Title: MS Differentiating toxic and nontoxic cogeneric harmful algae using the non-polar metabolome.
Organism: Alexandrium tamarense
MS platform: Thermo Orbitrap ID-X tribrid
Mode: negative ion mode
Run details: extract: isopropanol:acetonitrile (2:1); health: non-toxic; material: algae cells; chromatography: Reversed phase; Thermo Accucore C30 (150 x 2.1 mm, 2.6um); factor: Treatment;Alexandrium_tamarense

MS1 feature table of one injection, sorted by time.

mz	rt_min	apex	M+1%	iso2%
1027.566	5.51	1.1e5	87	-
1036.535	5.51	9.2e4	-	-
351.008	5.51	8.8e4	-	-
451.002	5.51	7.8e4	-	-
1012.574	5.51	7.5e4	-	-
881.575	5.52	2.8e5	60	18
1019.501	5.52	1.6e5	92	-
822.519	5.52	8.5e4	-	-
611.033	5.52	7.2e4	-	-
368.998	5.52	7.1e4	-	-
481.030	5.52	7.0e4	-	-
345.104	5.53	1.6e5	-	-
497.025	5.53	7.8e4	-	-
212.911	5.53	1.1e5	-	-
451.039	5.53	9.8e4	-	-
294.950	5.53	7.9e4	-	-
645.035	5.53	7.9e4	-	-
949.563	5.53	7.2e4	-	-
969.547	5.54	1.4e5	-	-
250.995	5.56	8.9e4	-	-
320.998	5.56	8.4e4	-	-
991.580	5.56	7.5e4	-	-
415.001	5.56	7.3e4	-	-
180.989	5.56	7.1e4	-	-
194.989	5.57	7.6e4	-	-
218.989	5.57	7.4e4	-	-
1009.555	5.58	3.3e5	84	27
969.551	5.58	2.1e5	-	-
248.961	5.58	2.0e5	-	-
884.564	5.58	1.1e5	59	-
1035.532	5.58	1.1e5	-	-
499.020	5.58	7.8e4	-	-
696.471	5.59	1.4e5	-	-
986.541	5.59	1.1e5	73	-
519.027	5.59	9.2e4	-	-
433.012	5.59	8.9e4	-	-
242.987	5.59	7.6e4	-	-
397.889	5.59	7.4e4	-	-
691.500	5.60	3.1e5	35	-
628.484	5.60	2.0e5	17	-
291.008	5.60	1.5e5	-	-
1153.943	5.60	1.2e5	72	-
789.565	5.60	1.1e5	46	-
746.613	5.60	1.1e5	-	-
645.495	5.60	1.0e5	-	-
971.566	5.60	9.8e4	-	-
759.488	5.60	9.2e4	-	-
351.008	5.60	7.5e4	-	-
565.011	5.60	7.1e4	-	-
745.610	5.61	1.3e5	-	-
787.594	5.61	9.9e4	54	-
1156.651	5.61	8.9e4	74	-
1089.667	5.62	1.7e5	45	-
1018.513	5.62	1.7e5	89	19
569.022	5.62	8.0e4	-	-
447.027	5.63	7.4e4	-	-
335.013	5.63	7.0e4	-	-
610.541	5.64	8.1e4	-	-
1928.367	5.65	1.2e5	115	87
944.657	5.65	7.3e4	-	-
370.994	5.66	7.1e4	-	-
942.660	5.67	2.5e5	59	16
847.538	5.67	1.0e5	52	-
1010.648	5.67	7.2e4	-	-
682.563	5.68	3.1e5	49	-
654.500	5.68	1.7e5	27	-
986.559	5.68	1.1e5	-	-
551.033	5.68	8.2e4	-	-
830.592	5.69	2.2e5	53	26
209.004	5.69	8.1e4	-	-
969.560	5.70	1.5e5	-	-
542.491	5.70	1.4e5	-	-
590.408	5.70	1.1e5	-	-
351.008	5.70	7.8e4	-	-
213.015	5.70	7.1e4	-	-
515.472	5.71	4.2e5	34	28
1088.664	5.71	2.4e5	-	-
591.404	5.71	2.3e5	34	-
970.563	5.71	1.8e5	-	-
1247.310	5.71	1.7e5	120	-
1018.530	5.71	1.4e5	88	-
1374.010	5.71	1.2e5	107	75
595.541	5.71	1.1e5	43	-
226.995	5.71	1.0e5	-	-
547.399	5.71	1.0e5	-	-
565.405	5.72	3.5e5	23	-
1464.042	5.72	2.8e5	140	64
723.484	5.72	2.0e5	35	-
767.571	5.72	1.2e5	-	-
549.018	5.72	8.1e4	-	-
521.399	5.72	7.4e4	-	-
845.588	5.73	2.9e5	45	-
891.578	5.73	2.2e5	71	-
564.408	5.73	1.5e5	35	51
896.508	5.74	2.0e5	31	-
1743.022	5.74	8.5e4	119	-
254.987	5.74	8.3e4	-	-
1893.235	5.74	7.1e4	-	-
675.045	5.74	7.0e4	-	-
731.528	5.75	8.9e4	-	-
